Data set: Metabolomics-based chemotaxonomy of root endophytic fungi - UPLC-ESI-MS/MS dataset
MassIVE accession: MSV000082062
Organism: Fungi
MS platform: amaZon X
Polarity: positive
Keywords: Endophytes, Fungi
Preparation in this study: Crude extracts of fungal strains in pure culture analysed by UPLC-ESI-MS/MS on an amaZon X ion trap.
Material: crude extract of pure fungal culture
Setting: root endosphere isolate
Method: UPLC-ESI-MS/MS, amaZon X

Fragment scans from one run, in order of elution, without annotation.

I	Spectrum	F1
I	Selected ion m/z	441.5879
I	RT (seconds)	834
|Product m/z|rel_int|
|---:|---:|
|149.0889|35.03|
|159.0737|52.29|
|163.0797|20.94|
|175.0529|36.01|
|177.1114|23.36|
|187.1211|28.12|
|199.0137|23.02|
|205.2195|42.65|
|213.1947|25.66|
|215.0998|66.31|
|217.2009|30.54|
|229.0849|29.15|
|231.1779|21.92|
|233.1742|100.00|
|235.0554|31.76|
|244.0958|46.07|
|259.1293|37.82|
|267.1138|36.01|
|281.2101|39.92|
|285.2394|24.26|
|287.2124|91.70|
|405.4325|28.76|
|406.2820|25.34|
|415.7408|31.47|
|420.7378|27.91|
|423.2916|53.37|
|424.2074|27.25|
|425.3938|32.79|
//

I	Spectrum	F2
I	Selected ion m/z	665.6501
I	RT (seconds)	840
|Product m/z|rel_int|
|---:|---:|
|210.9554|11.50|
|249.0255|12.55|
|283.1962|15.34|
|408.2203|17.96|
|409.1600|62.06|
|410.1585|16.91|
|477.2868|60.84|
|478.2876|27.10|
|491.3284|33.18|
|492.3362|12.84|
|495.2767|13.16|
|504.3855|8.49|
|505.2920|100.00|
|506.3391|34.91|
|507.3420|16.32|
|523.4791|22.36|
|524.4465|13.45|
|551.3021|9.16|
|552.2236|7.54|
|607.2455|10.54|
|608.3436|25.63|
|621.3522|9.23|
|629.3486|10.34|
|646.5460|18.26|
|647.4397|17.59|
|648.4301|13.24|
|663.3522|25.85|
|663.5392|8.47|
//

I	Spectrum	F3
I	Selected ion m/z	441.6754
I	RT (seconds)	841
|Product m/z|rel_int|
|---:|---:|
|135.1363|40.09|
|159.1050|35.21|
|173.0065|13.51|
|176.0029|14.26|
|187.0488|16.80|
|189.1129|40.62|
|201.1209|15.27|
|215.1433|34.74|
|231.0118|13.39|
|235.2673|18.07|
|244.2410|13.66|
|261.0212|23.10|
|270.2651|27.17|
|287.2062|60.89|
|295.0620|15.62|
|299.0258|15.31|
|309.1932|17.74|
|313.3046|14.47|
|314.6780|14.01|
|385.1901|19.49|
|395.1689|18.44|
|397.1358|20.64|
|399.0656|15.82|
|405.3965|26.88|
|408.0533|19.67|
|422.2891|40.28|
|423.2511|100.00|
|424.3694|79.30|
//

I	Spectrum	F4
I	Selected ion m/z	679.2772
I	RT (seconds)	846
|Product m/z|rel_int|
|---:|---:|
|197.0230|6.30|
|210.9889|5.21|
|213.1167|5.55|
|227.0413|6.09|
|228.0564|3.17|
|235.0791|5.38|
|249.0900|7.91|
|417.1824|2.61|
|421.1517|3.80|
|423.1646|53.91|
|424.1797|8.89|
|449.3515|4.85|
|469.2895|2.53|
|476.4539|2.34|
|489.3228|4.47|
|491.3089|73.68|
|492.2799|23.44|
|503.2767|2.37|
|505.2989|100.00|
|506.2763|20.95|
|507.1595|2.16|
|537.6195|2.16|
|538.4539|3.26|
|539.5554|2.13|
|619.3344|2.70|
|633.0793|2.42|
|647.3346|2.69|
|663.3480|4.81|
//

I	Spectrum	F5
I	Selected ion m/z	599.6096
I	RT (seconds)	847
|Product m/z|rel_int|
|---:|---:|
|189.1218|4.78|
|221.1159|7.33|
|223.0175|7.15|
|250.9277|4.49|
|263.0810|4.36|
|272.2540|5.76|
|345.0875|6.38|
|375.3902|4.25|
|401.3030|4.28|
|424.1659|5.75|
|479.8093|4.40|
|538.2455|5.22|
|538.4545|6.39|
|552.3207|5.80|
|554.1455|5.71|
|555.1413|16.60|
|555.3779|5.36|
|556.1920|8.51|
|562.4772|11.65|
|563.4087|12.26|
|580.3932|100.00|
|581.3713|55.17|
|581.5117|11.26|
|582.0907|5.14|
|582.4226|29.82|
|583.3107|4.84|
|586.3998|6.00|
|590.3353|4.35|
//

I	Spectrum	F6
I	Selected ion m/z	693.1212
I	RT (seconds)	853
|Product m/z|rel_int|
|---:|---:|
|211.0463|11.82|
|227.1269|11.30|
|249.0688|9.89|
|437.1838|35.08|
|438.2026|6.22|
|503.3046|9.64|
|504.3671|2.66|
|505.3302|100.00|
|506.3196|24.40|
//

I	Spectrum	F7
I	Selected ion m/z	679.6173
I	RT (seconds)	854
|Product m/z|rel_int|
|---:|---:|
|213.0217|5.84|
|227.1653|9.03|
|237.1781|6.07|
|245.1779|5.37|
|249.0588|12.00|
|379.1782|6.12|
|409.2033|6.16|
|423.1209|52.44|
|424.1962|8.36|
|490.4106|8.67|
|491.3656|95.07|
|492.2474|17.04|
|492.4160|7.06|
|505.3147|100.00|
|506.2648|30.13|
|507.2361|6.56|
|519.3620|6.41|
|533.3749|4.88|
|537.5909|12.02|
|538.6704|6.63|
|566.4593|5.64|
|567.3342|5.84|
|633.4534|7.16|
|645.1607|6.23|
|660.4688|7.87|
|661.3060|5.29|
|662.4925|7.82|
|668.9022|6.38|
//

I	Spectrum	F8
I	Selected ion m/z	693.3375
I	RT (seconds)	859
|Product m/z|rel_int|
|---:|---:|
|211.0290|8.26|
|227.1074|8.81|
|249.0403|6.02|
|309.2491|3.45|
|435.2160|6.70|
|437.1709|43.75|
|438.1195|10.49|
|503.3596|10.75|
|504.3588|5.31|
|505.3161|100.00|
|506.3377|33.33|
|507.4026|5.11|
|533.3345|3.13|
|571.3627|3.51|
//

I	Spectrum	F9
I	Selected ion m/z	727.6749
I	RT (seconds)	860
|Product m/z|rel_int|
|---:|---:|
|227.0764|33.72|
|228.0694|6.74|
|381.0532|5.24|
|413.1496|5.22|
|415.0935|75.29|
|416.1050|21.73|
|417.0851|18.44|
|417.2861|6.44|
|471.1174|35.45|
|472.1663|11.71|
|473.1763|11.71|
|483.2553|36.33|
|483.4870|6.63|
|484.0735|5.73|
|485.2312|6.12|
|489.1167|7.71|
|539.2294|100.00|
|540.2196|30.40|
|541.2925|27.59|
|557.2535|23.94|
|642.4327|5.26|
|643.2788|43.46|
|644.2283|5.25|
|693.5085|7.39|
|694.4603|6.79|
|707.8857|5.25|
|709.3534|12.18|
|710.4940|8.59|
//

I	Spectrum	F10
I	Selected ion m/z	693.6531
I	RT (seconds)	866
|Product m/z|rel_int|
|---:|---:|
|211.0734|8.71|
|224.9281|2.04|
|227.0509|10.77|
|228.0951|3.61|
|249.0963|7.76|
|250.0345|2.04|
|435.2429|6.00|
|437.1958|28.47|
|438.1870|7.28|
|468.2102|2.01|
|489.3264|2.68|
|503.2999|2.88|
|505.3161|100.00|
|506.3381|26.88|
|647.4063|2.40|
|659.4492|2.54|
|691.4186|4.10|
//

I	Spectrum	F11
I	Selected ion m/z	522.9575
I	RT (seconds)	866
|Product m/z|rel_int|
|---:|---:|
|270.3167|76.12|
|271.3271|13.82|
|296.2707|4.58|
|298.3479|100.00|
|299.3287|21.59|
|449.3344|2.10|
//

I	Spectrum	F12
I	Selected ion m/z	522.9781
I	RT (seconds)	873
|Product m/z|rel_int|
|---:|---:|
|166.0537|3.82|
|219.1611|5.66|
|255.2082|3.10|
|270.2703|91.21|
|271.2779|18.37|
|284.1032|4.30|
|296.3159|5.08|
|298.3523|100.00|
|299.3113|14.71|
|371.1875|3.33|
|381.2659|3.14|
|395.1076|3.11|
|420.2718|2.92|
|421.0470|3.05|
|455.7728|4.21|
|457.2553|3.19|
|461.4092|3.31|
|463.2247|3.09|
|465.3057|11.31|
|475.2449|4.53|
|477.1722|2.74|
|478.2948|3.87|
|480.6607|4.04|
|499.2534|3.43|
|503.2055|3.58|
|504.4714|2.87|
|505.3611|8.44|
|506.4081|3.15|
//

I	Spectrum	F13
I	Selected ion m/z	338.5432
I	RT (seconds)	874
|Product m/z|rel_int|
|---:|---:|
|107.0812|9.94|
|109.0994|6.31|
|111.0776|12.93|
|121.1105|6.67|
|125.1324|11.60|
|135.0890|9.03|
|149.1256|12.90|
|163.1037|14.54|
|177.1286|13.96|
|191.1217|6.20|
|196.1120|4.64|
|198.1871|4.65|
|205.1535|6.90|
|207.1377|7.72|
|212.1968|5.16|
|219.2363|7.20|
|226.0780|4.90|
|233.1207|5.12|
|240.2106|6.57|
|247.2525|8.69|
|254.2906|8.39|
|268.2109|5.30|
|296.2551|5.74|
|303.2816|95.36|
|304.3168|17.00|
|319.2735|5.03|
|321.2888|100.00|
|322.3377|12.11|
//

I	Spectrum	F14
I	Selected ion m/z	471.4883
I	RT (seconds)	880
|Product m/z|rel_int|
|---:|---:|
|172.0752|100.00|
|173.0854|7.36|
|174.0485|6.16|
|207.9826|6.65|
|209.9773|2.21|
|284.1602|2.55|
|285.9258|21.89|
|286.8514|5.38|
|287.1033|5.25|
|287.6920|6.00|
|287.9816|8.34|
|288.1840|5.63|
|289.2023|2.95|
|289.9534|3.32|
|290.8987|2.33|
|297.7454|2.26|
|299.7714|2.13|
|318.2093|2.06|
|319.2350|8.53|
|328.6782|2.72|
|356.1789|2.24|
|386.1790|3.22|
|393.0533|2.29|
|395.0128|2.09|
|395.2347|2.25|
|413.8084|2.71|
|453.3079|3.80|
|469.3377|39.36|
//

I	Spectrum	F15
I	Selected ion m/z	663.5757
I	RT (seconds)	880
|Product m/z|rel_int|
|---:|---:|
|213.0822|4.05|
|249.1183|4.68|
|337.0632|5.45|
|405.1405|3.56|
|407.2010|39.53|
|408.1933|4.58|
|409.3109|2.91|
|467.4315|3.16|
|475.3601|30.54|
|476.3574|12.82|
|477.3241|4.52|
|489.3523|100.00|
|490.3239|24.06|
|490.5738|2.56|
|491.3342|50.34|
|492.2898|13.56|
|505.2763|27.73|
|506.3285|7.00|
|519.4280|2.57|
|551.2709|2.61|
|552.3079|3.28|
|593.3397|16.88|
|593.5568|4.17|
|599.3604|5.91|
|627.3978|2.78|
|629.3450|12.26|
|646.4014|2.46|
|661.3728|4.22|
//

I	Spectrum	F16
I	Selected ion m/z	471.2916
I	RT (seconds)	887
|Product m/z|rel_int|
|---:|---:|
|172.0751|100.00|
|173.0994|3.68|
|207.9466|2.86|
|259.1808|6.55|
|280.0843|3.27|
|283.1451|3.27|
|286.0118|23.52|
|286.7761|3.61|
|287.3246|12.13|
|287.9340|6.27|
|288.8001|8.29|
|299.1808|6.44|
|301.1781|3.28|
|304.9985|4.58|
|319.1842|13.81|
|337.0657|3.56|
|339.1178|3.85|
|341.1805|3.24|
|356.0806|3.15|
|385.1401|3.20|
|386.2000|5.80|
|395.1470|4.15|
|420.2488|3.72|
|427.2684|2.80|
|452.0200|4.17|
|452.3835|7.87|
|455.4087|4.50|
|469.2944|11.30|
//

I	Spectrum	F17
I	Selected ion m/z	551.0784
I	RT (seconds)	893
|Product m/z|rel_int|
|---:|---:|
|176.9916|3.43|
|199.0456|2.89|
|271.3323|6.30|
|283.0850|6.57|
|287.2143|6.93|
|298.3296|84.52|
|299.2708|14.87|
|331.0946|2.71|
|343.2095|7.20|
|383.2986|5.98|
|385.3212|4.39|
|393.1844|4.71|
|420.1771|3.68|
|425.2485|11.43|
|465.2588|11.14|
|467.1953|7.07|
|473.2092|2.85|
|492.3889|3.34|
|504.4931|6.85|
|504.7359|5.35|
|505.5606|3.28|
|513.7719|3.33|
|520.3405|2.90|
|531.4858|5.69|
|532.4276|7.38|
|533.2145|27.32|
|534.3441|16.77|
|535.3693|100.00|
//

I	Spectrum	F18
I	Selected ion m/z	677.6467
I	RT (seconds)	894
|Product m/z|rel_int|
|---:|---:|
|195.1168|7.78|
|227.1524|4.94|
|249.0486|9.93|
|395.2248|6.50|
|420.1493|3.43|
|421.2215|31.08|
|422.1387|3.12|
|467.4075|2.11|
|481.2717|2.03|
|489.3363|100.00|
|490.3141|27.86|
|491.3903|3.87|
|505.3343|41.33|
|506.3192|7.31|
|513.5844|3.23|
|592.3620|2.25|
|641.1310|2.16|
|642.1050|2.32|
//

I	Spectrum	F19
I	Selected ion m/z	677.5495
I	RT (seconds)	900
|Product m/z|rel_int|
|---:|---:|
|211.0445|5.69|
|227.0888|11.07|
|336.0721|4.89|
|337.1404|10.44|
|339.2681|9.15|
|365.2585|6.02|
|394.1951|12.05|
|419.1771|5.35|
|421.2111|23.46|
|475.2149|5.57|
|489.3322|100.00|
|490.3354|30.96|
|503.2724|8.59|
|505.3410|62.94|
|506.3277|14.34|
|515.4290|4.65|
|533.3027|6.53|
|537.1843|4.89|
|547.7726|4.65|
|599.4753|9.19|
|600.4833|6.31|
|603.2676|7.07|
|641.1173|18.52|
|642.1152|8.65|
|658.2241|5.69|
|659.3482|4.74|
|660.4435|6.20|
|675.4896|22.35|
//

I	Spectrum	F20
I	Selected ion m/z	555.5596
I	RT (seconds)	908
|Product m/z|rel_int|
|---:|---:|
|222.0815|11.82|
|264.1771|13.79|
|298.2458|11.88|
|301.0962|10.02|
|310.2540|27.08|
|322.9922|9.03|
|327.1433|14.61|
|371.1134|25.85|
|407.9854|55.81|
|409.0948|15.17|
|423.1859|11.41|
|441.1779|10.19|
|449.1632|11.66|
|450.1010|9.15|
|467.1974|30.13|
|495.3935|13.60|
|509.3349|19.43|
|511.2006|63.13|
|512.1281|12.62|
|513.2076|15.00|
|521.3124|42.72|
|527.3030|10.95|
|536.0964|15.89|
|536.4855|100.00|
|537.2412|18.60|
|537.4319|37.26|
|539.3549|15.52|
|553.3945|16.74|
//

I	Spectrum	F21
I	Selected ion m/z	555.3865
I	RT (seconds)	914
|Product m/z|rel_int|
|---:|---:|
|181.9295|9.63|
|199.1034|13.54|
|235.0300|15.61|
|259.0482|8.86|
|299.2507|7.98|
|310.1807|11.65|
|326.2726|7.29|
|327.1575|14.66|
|347.0846|10.91|
|361.0903|8.39|
|381.2727|9.30|
|385.2897|18.19|
|408.0399|53.12|
|411.0217|8.49|
|412.2823|13.24|
|437.4594|7.65|
|445.2372|8.55|
|467.1330|10.72|
|497.2901|9.13|
|511.2484|52.00|
|535.4822|13.84|
|536.0847|10.32|
|536.5118|100.00|
|537.1847|12.38|
|537.4846|33.84|
|538.2114|11.48|
|539.4276|12.08|
|553.4783|13.64|
//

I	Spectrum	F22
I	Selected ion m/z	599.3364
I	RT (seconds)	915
|Product m/z|rel_int|
|---:|---:|
|221.0700|21.55|
|256.1185|17.63|
|313.1585|48.10|
|315.2334|29.09|
|437.0819|15.58|
|450.3344|21.46|
|458.3344|15.88|
|467.2843|24.42|
|481.2720|21.01|
|483.2450|21.45|
|484.2315|25.37|
|495.4232|17.48|
|511.2099|36.21|
|517.2098|16.12|
|524.5854|24.93|
|537.3467|38.86|
|538.4371|16.56|
|539.4033|27.44|
|553.3882|20.82|
|555.2659|100.00|
|562.6180|15.98|
|580.5360|54.50|
|581.1401|19.58|
|581.6106|28.71|
|582.4509|35.91|
|583.4086|16.38|
|595.3220|51.53|
|597.3555|64.39|
//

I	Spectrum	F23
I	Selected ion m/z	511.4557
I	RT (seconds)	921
|Product m/z|rel_int|
|---:|---:|
|226.1423|5.45|
|256.1582|16.44|
|270.0258|5.58|
|283.1129|33.37|
|301.2412|9.11|
|303.1093|16.54|
|327.1091|12.05|
|349.2483|5.51|
|361.0683|8.91|
|379.2311|6.09|
|406.4605|6.63|
|411.2366|5.84|
|412.3861|7.04|
|425.3357|5.02|
|431.3034|7.70|
|451.1468|5.23|
|465.3926|21.98|
|466.4434|8.65|
|467.1926|25.81|
|467.4127|11.44|
|468.7013|7.70|
|476.3120|5.50|
|477.2836|5.59|
|491.5562|100.00|
|492.3541|10.74|
|492.5694|9.00|
|493.2059|20.58|
|495.3798|9.56|
//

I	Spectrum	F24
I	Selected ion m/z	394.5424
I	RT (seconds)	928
|Product m/z|rel_int|
|---:|---:|
|133.1389|2.35|
|134.0891|100.00|
|135.1424|8.65|
|169.9235|2.20|
|172.8592|2.03|
|211.1285|3.06|
|251.0065|2.20|
|252.1371|4.56|
|253.0644|6.57|
|267.0999|5.25|
|268.1547|27.88|
|269.1504|8.79|
|270.1818|3.52|
|282.1986|11.85|
|283.1468|2.08|
|308.2006|5.07|
|322.2460|38.55|
|323.2325|49.71|
|324.2125|6.84|
|325.2731|2.09|
|335.2433|5.36|
|376.2350|2.81|
|378.9603|2.17|
//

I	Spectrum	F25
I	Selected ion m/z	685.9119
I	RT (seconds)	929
|Product m/z|rel_int|
|---:|---:|
|273.0844|19.80|
|317.0217|8.12|
|389.3032|16.97|
|405.2661|31.81|
|427.0533|14.77|
|496.3963|9.05|
|497.2405|17.71|
|506.3401|18.70|
|511.1467|28.22|
|515.4563|22.74|
|537.2756|7.60|
|571.2408|17.90|
|599.1390|50.05|
|599.2795|22.67|
|601.1505|11.51|
|625.1470|8.34|
|626.3344|9.04|
|626.6827|8.10|
|632.4910|15.99|
|643.2095|13.85|
|643.4124|12.66|
|664.4000|27.39|
|666.2095|9.12|
|667.2093|6.99|
|669.2504|27.03|
|669.8344|26.54|
|682.7094|10.05|
|683.4677|100.00|
//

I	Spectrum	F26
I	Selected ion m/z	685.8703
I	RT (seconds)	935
|Product m/z|rel_int|
|---:|---:|
|227.0197|5.95|
|349.1473|26.76|
|354.9911|20.91|
|359.2713|13.72|
|427.0109|2.19|
|497.2731|14.77|
|498.5838|5.08|
|509.0846|15.84|
|512.4614|100.00|
|545.3037|47.05|
|581.2412|18.36|
|599.2589|67.43|
|600.1460|8.17|
|600.4606|47.41|
|612.1156|26.49|
|629.6783|35.96|
|684.2977|4.75|
//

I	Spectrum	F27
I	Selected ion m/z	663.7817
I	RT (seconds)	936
|Product m/z|rel_int|
|---:|---:|
|495.2700|23.86|
|496.2535|18.99|
|497.2534|3.45|
|551.2963|91.89|
|552.2468|31.10|
|553.2948|5.04|
|607.2980|100.00|
|608.3168|31.79|
|609.3433|4.49|
//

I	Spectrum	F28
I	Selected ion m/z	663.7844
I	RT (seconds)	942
|Product m/z|rel_int|
|---:|---:|
|495.2386|27.93|
|496.2803|19.30|
|497.1993|4.28|
|551.2788|89.75|
|551.8144|2.72|
|552.2629|41.11|
|553.2943|4.72|
|607.3171|100.00|
|608.2783|32.42|
|609.3595|3.52|
//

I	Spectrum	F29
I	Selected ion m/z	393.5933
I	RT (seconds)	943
|Product m/z|rel_int|
|---:|---:|
|134.0773|16.04|
|148.9923|3.14|
|171.0570|3.04|
|173.0420|3.42|
|181.0660|2.91|
|185.1360|2.76|
|197.2096|2.69|
|199.1184|6.75|
|211.0552|8.02|
|213.1302|6.01|
|225.1422|3.78|
|239.0690|3.69|
|249.1418|4.61|
|251.1368|5.49|
|265.2299|3.17|
|267.1739|20.63|
|268.1355|100.00|
|269.1608|31.15|
|270.1556|2.97|
|283.1737|2.71|
|291.1756|2.81|
|309.1521|4.44|
|322.2838|11.30|
|323.2542|8.29|
|335.2292|6.54|
|336.2921|2.88|
|348.1836|2.82|
|349.3225|2.77|
//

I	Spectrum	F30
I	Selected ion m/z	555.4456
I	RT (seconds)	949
|Product m/z|rel_int|
|---:|---:|
|222.0762|22.18|
|258.2098|12.45|
|299.0847|11.95|
|303.0866|14.44|
|311.2390|13.23|
|317.1731|14.29|
|347.1523|13.83|
|349.1156|11.85|
|370.8676|15.86|
|379.2276|13.82|
|385.1409|11.77|
|400.1470|18.38|
|408.0387|86.18|
|409.0048|19.85|
|421.3566|20.04|
|423.1427|25.93|
|443.6786|12.46|
|467.1888|29.13|
|491.2718|15.03|
|493.1404|14.73|
|511.1770|74.12|
|512.1708|13.20|
|513.1897|14.79|
|535.2548|11.91|
|536.4724|100.00|
|537.4304|21.70|
|538.3437|14.14|
|553.3486|17.87|
//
